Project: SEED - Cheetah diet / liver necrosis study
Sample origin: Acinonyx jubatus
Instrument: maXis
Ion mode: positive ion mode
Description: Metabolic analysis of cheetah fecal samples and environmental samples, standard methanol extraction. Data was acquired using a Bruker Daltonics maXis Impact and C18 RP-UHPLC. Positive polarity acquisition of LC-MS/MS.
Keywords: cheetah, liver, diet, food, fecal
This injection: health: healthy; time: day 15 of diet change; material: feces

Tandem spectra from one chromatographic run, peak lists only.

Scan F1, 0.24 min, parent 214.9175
20-100%: 84.9600 158.9271
5-20%: 84.0818 130.9339 140.9173 143.9985 163.9687 176.9375 181.9811 199.9908
0-5%: 102.9727 112.9215 125.9867 128.0024 128.9845 213.1226

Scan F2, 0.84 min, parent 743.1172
20-100%: 622.0286
5-20%: 105.0701 122.0954 623.0355 644.0079

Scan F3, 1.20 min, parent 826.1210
20-100%: 188.0717 622.0298
5-20%: 205.0977 623.0322

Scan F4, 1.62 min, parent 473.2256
20-100%: 195.0765 223.0712
5-20%: 224.0740 294.1448 322.1459
0-5%: 122.0570

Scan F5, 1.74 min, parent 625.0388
20-100%: 622.0292
5-20%: 540.0056 623.0327

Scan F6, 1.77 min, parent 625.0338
20-100%: 622.0286
5-20%: 540.0067 623.0316

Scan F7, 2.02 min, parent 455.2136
20-100%: 195.0764 223.0713
5-20%: 116.0708 196.0791 224.0741 294.1440 322.1378
0-5%: 149.0711

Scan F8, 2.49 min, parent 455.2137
20-100%: 195.0767 223.0715
5-20%: 116.0708 196.0793 224.0739 294.1444 322.1382

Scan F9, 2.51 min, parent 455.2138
20-100%: 195.0765 223.0716
5-20%: 116.0711 196.0804 224.0734 294.1443 322.1412

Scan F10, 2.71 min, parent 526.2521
20-100%: 266.1132 294.1086 365.1819
5-20%: 116.0701 120.0443 159.0520 173.0912 237.0867 295.1095 366.1829 393.1728
0-5%: 187.1105 232.1507 248.1015 249.0872 276.0961 296.1116 367.1892 394.1780

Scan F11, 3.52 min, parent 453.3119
20-100%: 384.2531 385.2588 453.3105

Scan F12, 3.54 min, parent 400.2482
20-100%: 115.9594 283.0594 284.0536 340.2670 384.2494 385.2503 400.2502

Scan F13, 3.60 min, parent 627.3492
20-100%: 624.0309
5-20%: 110.0711 129.1045 173.0940 230.1177 235.1193 250.1212 478.0036 541.0162 542.0073 622.0343 623.0290 625.0410

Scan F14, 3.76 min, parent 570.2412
20-100%: 570.2419
5-20%: 201.1203 505.1739 552.2330 553.2397 568.2287
0-5%: 429.2614 487.1708

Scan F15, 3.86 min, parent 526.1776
20-100%: 485.1521 503.1622 504.1650
5-20%: 387.1843 405.1933 486.1546 505.1602
0-5%: 369.1718 423.2010

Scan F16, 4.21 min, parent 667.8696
20-100%: 229.1554 622.0299
5-20%: 169.1303 183.1504 211.1428 230.1573 370.1379 407.2721 623.0284
0-5%: 172.0701 197.1278 224.0659 425.2775

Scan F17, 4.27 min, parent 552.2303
20-100%: 552.2302
5-20%: 148.0036 411.2501 534.2252 536.2603
0-5%: 150.0046 335.2401 336.2401 394.2430 412.2539 429.2686 433.1463 478.2588 482.2212 500.1862 500.2400 501.2433 516.2137 517.2142 518.2531 535.2207 537.2717 538.2656 550.1946 550.2598

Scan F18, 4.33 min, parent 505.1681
20-100%: 423.1143 441.1250 442.1291 459.1362 460.1411
5-20%: 136.9217 154.9311 172.9437 325.1481 343.1562 361.1724 379.1805 424.1220 443.1286 461.1297 477.1486

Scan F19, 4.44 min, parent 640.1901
20-100%: 526.2558 640.1891
5-20%: 464.2824 502.2307 520.2388 521.2437 522.2435 527.2603 538.2505 539.2558 540.2478 544.2674 622.1789
0-5%: 148.0049 235.1084 465.2877 503.2314 504.2195 504.2709 505.2735 524.2556 528.2733 541.2408 542.2223 545.2778 622.0270

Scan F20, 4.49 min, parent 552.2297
20-100%: 552.2302
0-5%: 411.2466 534.2216 535.2214 536.2705

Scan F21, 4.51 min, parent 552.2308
20-100%: 552.2315
5-20%: 532.2046 534.2215
0-5%: 148.0047 187.1494 333.2237 535.2250 536.2463 549.4007 550.2128

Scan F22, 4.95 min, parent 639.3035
20-100%: 301.1537 329.1474 429.1658 430.1686 431.1824 516.2344 639.3082
5-20%: 124.0746 209.1275 286.1432 302.1584 303.1343 328.1420 330.1516 353.2505 354.2491 401.1764 413.1736 414.1702 429.2626 431.1303 432.1808 445.2255 463.2462 464.2420 481.2470 499.2411 517.2487

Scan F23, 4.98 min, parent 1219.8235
20-100%: 353.2478 354.2513 371.2582 389.2689 390.2719 407.2792 813.5510
5-20%: 271.1698 335.2374 372.2624 408.2830 795.5390 814.5538
0-5%: 391.2746 815.5568

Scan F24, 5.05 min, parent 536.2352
20-100%: 536.2350
5-20%: 518.2308
0-5%: 148.0082 463.2315 482.2471 502.2302 519.2274 520.2345 533.3475 534.3435

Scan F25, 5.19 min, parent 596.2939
20-100%: 594.2775 596.2936
5-20%: 578.2834
0-5%: 516.2073 534.2202 560.2691 576.2648 579.2825 580.2819

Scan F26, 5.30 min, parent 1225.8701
20-100%: 355.2634 373.2740 374.2771 817.5818
5-20%: 356.2668 391.2844 799.5719 818.5854

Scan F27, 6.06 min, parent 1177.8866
20-100%: 357.2793 358.2825
5-20%: 339.2689 375.2896 785.5931 786.5966
0-5%: 376.2932

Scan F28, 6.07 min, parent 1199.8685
20-100%: 415.2823 416.2855
5-20%: 413.2667 433.2930 807.5746 808.5789
0-5%: 414.2697

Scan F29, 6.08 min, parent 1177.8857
20-100%: 357.2791 358.2824
5-20%: 339.2685 375.2892 785.5921 786.5962
0-5%: 373.2739 376.2927

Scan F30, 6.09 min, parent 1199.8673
20-100%: 413.2659 414.2696 415.2817 416.2856
5-20%: 433.2922 807.5731 808.5765

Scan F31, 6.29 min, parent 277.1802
20-100%: 147.0449 165.0545
5-20%: 105.0700 148.0462 166.0571 203.1060
0-5%: 119.0506 181.0560 223.1210

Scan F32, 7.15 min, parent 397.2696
20-100%: 311.2953
5-20%: 309.2823 312.2981 397.2718

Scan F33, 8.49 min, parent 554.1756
20-100%: 199.1314 223.0633 225.0444 281.0512 285.0105 299.0610 311.2938 355.0706 356.0706 551.6309 552.6357
5-20%: 207.0330 224.0667 226.0474 227.0438 266.9995 282.0501 283.0447 283.2599 286.0092 300.0602 301.0654 312.3035 357.0647 358.0626 550.6357 551.3524

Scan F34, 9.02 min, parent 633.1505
20-100%: 633.1490
5-20%: 355.0688 357.0681
0-5%: 73.0475 207.0326 223.0636 224.0643 225.0600 227.0408 266.9959 268.9950 281.0502 282.0512 283.0461 283.2635 285.0099 286.0072 287.0089 299.0620 300.0629 301.0589 356.0724 358.0708 359.0285 359.0642 361.0262 373.0978 431.0887

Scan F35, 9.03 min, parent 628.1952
20-100%: 223.0637 225.0430 285.0096 299.0611 355.0694 356.0702 357.0675 371.1006
5-20%: 73.0474 149.0447 167.0547 207.0305 224.0652 266.9986 267.9981 281.0510 282.0524 286.0109 300.0616 341.0163 359.0284 360.0278 372.1016 429.0862
0-5%: 226.0418 297.0828 301.0573 358.0640

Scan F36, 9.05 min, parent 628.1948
20-100%: 223.0628 225.0438 266.9997 281.0522 285.0106 299.0619 355.0702 356.0691 357.0704 359.0275 371.0988
5-20%: 73.0463 149.0447 167.0543 207.0321 224.0648 226.0450 227.0384 282.0526 286.0109 297.0837 300.0634 341.0194 358.0723 372.1001 373.0886 429.0859 625.0355

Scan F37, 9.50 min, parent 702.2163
20-100%: 223.0627 281.0516 285.0104 299.0626 355.0700 356.0696 359.0281 371.1009 429.0877
5-20%: 73.0485 149.0469 167.0578 224.0656 225.0445 266.9999 286.0120 297.0815 300.0596 341.0198 342.0156 357.0687 360.0266 361.0304 372.1024 373.0853 430.0884 431.0915 445.1212

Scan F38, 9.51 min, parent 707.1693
20-100%: 707.1675
5-20%: 355.0709 356.0699 357.0675
0-5%: 73.0485 167.0571 223.0623 225.0593 267.0027 281.0500 285.0112 286.0084 287.0054 299.0632 300.0654 301.0591 302.0596 343.0172 358.0708 359.0348 360.0290 361.0293 362.0256 371.0992 372.1022 373.0988 429.0851 431.0826

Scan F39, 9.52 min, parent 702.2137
20-100%: 223.0637 285.0099 299.0622 341.0208 355.0692 356.0699 359.0284 429.0879
5-20%: 149.0430 167.0558 207.0323 224.0647 225.0435 266.9989 281.0505 286.0087 297.0827 300.0632 301.0608 342.0176 357.0678 360.0296 371.0986 372.1064 373.0936 430.0896 431.0879 445.1205

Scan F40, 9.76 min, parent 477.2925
20-100%: 253.0424 309.1051 365.1655
5-20%: 147.1176 254.0467 271.0491 310.1088 366.1734
0-5%: 177.0120 327.1197

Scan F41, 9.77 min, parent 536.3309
20-100%: 253.0417 282.2789 309.1054 365.1681 499.2764
5-20%: 254.0449 283.2809 299.3030 310.1080 366.1718 383.1763 421.2307 422.2295
0-5%: 147.1161 271.0536 281.2968 327.1173

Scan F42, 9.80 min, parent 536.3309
20-100%: 282.2794 309.1053 365.1681
5-20%: 253.0431 281.2924 283.2837 299.3056 366.1659 421.2311 499.2750
0-5%: 310.1127 381.7993

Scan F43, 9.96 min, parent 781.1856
20-100%: 781.1891
5-20%: 281.0501 299.0626 355.0718 356.0707 357.0683 371.1012
0-5%: 73.0486 223.0632 225.0428 225.0629 266.9999 283.0491 285.0089 287.0056 300.0581 301.0560 341.0178 342.0241 358.0676 359.0295 360.0318 361.0252 372.1038 430.0880 431.0833 447.1194 587.5479

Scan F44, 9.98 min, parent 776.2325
20-100%: 223.0637 299.0620 355.0699 356.0718 357.0659 359.0291 371.1012 429.0875
5-20%: 73.0477 149.0461 224.0640 225.0429 266.9993 281.0512 282.0537 285.0092 297.0818 300.0613 341.0171 342.0191 358.0728 360.0290 361.0246 372.1045 373.0877 430.0902 431.0857 445.1202

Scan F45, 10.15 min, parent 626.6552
20-100%: 623.0333 624.0368
5-20%: 190.9036 331.9535 456.9993 477.9908 478.9920 540.0102 541.0121 542.0121 622.0305 625.0392
0-5%: 355.0719 394.9747

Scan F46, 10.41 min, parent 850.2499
20-100%: 223.0633 299.0625 355.0706 356.0704 359.0291 371.0999
5-20%: 149.0450 267.0011 281.0512 285.0103 297.0803 300.0609 341.0185 357.0714 360.0270 372.1034 373.0898 429.0867 430.0881 445.1187 446.1209
0-5%: 73.0486 225.0415 342.0158 358.0770 361.0303 431.0876 503.1062

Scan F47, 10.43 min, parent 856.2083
20-100%: 355.0712 356.0698 357.0683 856.2078
5-20%: 223.0649 225.0469 281.0531 297.0833 299.0585 300.0622 301.0577 343.0172 358.0689 359.0260 360.0301 361.0325 372.1051 373.0990 431.0850
0-5%: 149.0447 283.0451 302.0596 359.0630 374.0979 375.0881 430.0894 432.0901 447.1203

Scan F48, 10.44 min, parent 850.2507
20-100%: 223.0633 299.0613 355.0695 356.0703 359.0283 371.1001 429.0891
5-20%: 149.0442 225.0447 266.9975 281.0515 285.0096 286.0083 297.0823 300.0633 341.0161 342.0190 357.0694 360.0313 361.0262 372.1012 373.0963 430.0878 431.0854 445.1202 446.1234
0-5%: 167.0556 415.0368

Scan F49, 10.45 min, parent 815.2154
20-100%: 149.0454 221.0846 239.0957 281.0516 299.0621 355.0706 356.0704 359.0274
5-20%: 147.0660 167.0557 225.0421 241.0852 266.9976 283.0429 285.0112 286.0095 300.0616 301.0561 341.0176 344.9736 345.9746 357.0665 358.0687 360.0286 415.0348 417.0321 418.9909 429.0842

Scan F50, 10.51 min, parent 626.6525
20-100%: 623.0311 624.0340
5-20%: 190.9011 393.9646 477.9871 478.9967 540.0048 541.0087 542.0093 625.0391
0-5%: 394.9773 476.9901 622.0231 623.5190

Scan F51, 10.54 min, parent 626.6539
20-100%: 623.0319 624.0338
5-20%: 478.9983 541.0082 542.0130 625.0367
0-5%: 190.9041 476.9967 539.9957
